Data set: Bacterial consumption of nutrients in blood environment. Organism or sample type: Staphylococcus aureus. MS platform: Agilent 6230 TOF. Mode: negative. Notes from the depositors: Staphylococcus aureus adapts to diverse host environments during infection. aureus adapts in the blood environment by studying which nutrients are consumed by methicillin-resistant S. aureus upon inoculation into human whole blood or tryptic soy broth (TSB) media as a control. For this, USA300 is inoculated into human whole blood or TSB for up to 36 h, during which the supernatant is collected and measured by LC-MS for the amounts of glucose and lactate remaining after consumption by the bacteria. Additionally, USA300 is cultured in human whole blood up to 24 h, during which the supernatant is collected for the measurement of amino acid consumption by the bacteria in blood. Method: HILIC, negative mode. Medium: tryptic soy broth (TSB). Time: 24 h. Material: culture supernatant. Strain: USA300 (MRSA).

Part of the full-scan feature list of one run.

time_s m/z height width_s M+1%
291 201.122 2.1e4 14 -
291 405.213 2.0e4 10 -
291 202.105 2.0e4 14 -
291 286.053 2.0e4 6 -
291 356.134 2.0e4 46 -
291 712.451 1.9e4 13 -
291 386.150 1.9e4 18 -
291 483.221 1.8e4 26 -
291 597.286 1.7e4 18 62
291 499.225 1.7e4 10 -
291 506.243 1.6e4 24 -
291 238.088 1.6e4 17 -
291 232.058 1.6e4 7 -
291 264.116 1.6e4 6 -
291 595.376 1.5e4 7 -
291 180.972 1.4e4 80 -
291 604.313 1.4e4 11 -
291 257.064 1.4e4 6 -
291 403.213 1.4e4 46 -
291 385.238 1.4e4 17 -
291 515.245 1.3e4 10 -
291 638.326 1.3e4 6 -
291 608.281 1.3e4 15 -
291 512.244 1.2e4 8 -
291 288.121 1.1e4 10 -
291 628.315 1.1e4 7 -
291 803.431 1.1e4 27 -
291 296.108 1.1e4 8 -
291 468.217 1.0e4 7 -
291 640.319 9.9e3 6 -
291 284.092 9.8e3 11 -
291 484.232 9.6e3 9 -
291 627.337 9.3e3 11 -
291 298.103 9.0e3 5 -
291 306.119 7.8e3 18 -
292 232.117 4.5e4 7 -
292 270.093 2.8e4 7 -
292 490.255 2.5e4 6 -
292 342.238 2.5e4 7 -
292 626.296 2.0e4 19 -
292 456.231 2.0e4 8 -
292 437.218 2.0e4 8 -
292 458.188 1.7e4 29 -
292 422.197 1.7e4 8 -
292 513.224 1.7e4 4 -
292 217.082 1.5e4 4 -
292 520.266 1.4e4 18 -
292 341.129 1.3e4 12 -
292 589.313 8.4e3 8 -
293 216.084 4.1e4 10 -
293 360.159 2.5e4 6 -
293 356.070 2.2e4 4 -
293 519.250 2.0e4 16 -
293 316.043 1.7e4 6 -
293 347.086 1.4e4 5 -
293 285.000 1.2e4 18 -
293 613.311 1.2e4 18 -
293 543.249 1.0e4 16 -
294 248.056 2.8e4 7 -
294 585.282 2.2e4 14 -
294 542.280 1.8e4 8 -
294 478.217 1.8e4 10 -
294 504.284 1.7e4 5 -
294 620.301 1.6e4 15 -
294 566.275 1.5e4 17 -
294 571.261 8.6e3 11 -
294 581.269 7.7e3 8 -
295 586.282 3.2e4 13 -
295 218.041 3.1e4 7 -
295 718.416 3.0e4 7 51
295 226.072 2.9e4 6 -
295 451.119 2.6e4 5 -
295 592.298 2.5e4 7 -
295 655.178 2.2e4 9 -
295 782.417 2.0e4 10 -
295 685.383 1.8e4 15 -
295 279.992 1.7e4 4 -
295 521.239 1.2e4 11 -
295 618.302 1.1e4 10 -
295 703.386 1.0e4 9 -
295 570.341 9.2e3 4 -
295 672.372 9.0e3 12 -
295 594.282 8.5e3 8 -
295 686.372 8.3e3 7 -
296 424.122 4.5e4 7 -
296 396.167 4.5e4 8 -
296 507.250 4.3e4 8 35
296 443.249 4.2e4 17 -
296 423.110 3.4e4 15 -
296 407.192 3.3e4 9 -
296 493.233 2.5e4 57 -
296 735.391 2.5e4 6 64
296 385.170 2.5e4 5 -
296 469.225 2.4e4 10 -
296 399.220 2.3e4 6 -
296 502.243 1.9e4 14 -
296 174.075 1.9e4 14 -
296 319.111 1.7e4 9 -
296 915.543 1.7e4 4 -
296 513.235 1.6e4 8 -
